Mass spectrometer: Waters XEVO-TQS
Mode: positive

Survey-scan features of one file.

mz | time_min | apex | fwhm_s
611.931 | 6.30 | 1.3e8 | 8
611.867 | 6.30 | 1.3e8 | 8
611.803 | 6.30 | 1.3e8 | 8
611.739 | 6.30 | 1.3e8 | 8
611.675 | 6.30 | 1.3e8 | 8
611.611 | 6.30 | 1.3e8 | 8
611.547 | 6.30 | 1.3e8 | 6
568.406 | 6.30 | 1.3e8 | 8
568.342 | 6.30 | 1.3e8 | 8
568.278 | 6.30 | 1.3e8 | 8
568.214 | 6.30 | 1.3e8 | 8
568.150 | 6.30 | 1.3e8 | 8
568.086 | 6.30 | 1.3e8 | 8
568.022 | 6.30 | 1.3e8 | 8
567.958 | 6.30 | 1.3e8 | 8
567.894 | 6.30 | 1.3e8 | 8
567.830 | 6.30 | 1.3e8 | 8
567.766 | 6.30 | 1.3e8 | 8
567.702 | 6.30 | 1.3e8 | 8
567.638 | 6.30 | 1.3e8 | 8
744.236 | 6.30 | 1.3e8 | 14
744.108 | 6.30 | 1.3e8 | 12
743.916 | 6.30 | 1.3e8 | 12
787.890 | 6.30 | 1.3e8 | 14
656.929 | 6.30 | 1.3e8 | 12
656.865 | 6.30 | 1.3e8 | 6
701.095 | 6.30 | 1.3e8 | 8
701.031 | 6.30 | 1.3e8 | 8
700.903 | 6.30 | 1.3e8 | 8
832.376 | 6.30 | 1.3e8 | 8
832.312 | 6.30 | 1.3e8 | 8
831.736 | 6.30 | 1.3e8 | 14
656.481 | 6.30 | 1.3e8 | 12
656.417 | 6.30 | 1.3e8 | 10
655.841 | 6.30 | 1.3e8 | 12
656.353 | 6.30 | 1.3e8 | 6
655.969 | 6.30 | 1.3e8 | 14
656.033 | 6.30 | 1.3e8 | 14
656.097 | 6.30 | 1.3e8 | 12
656.161 | 6.30 | 1.3e8 | 12
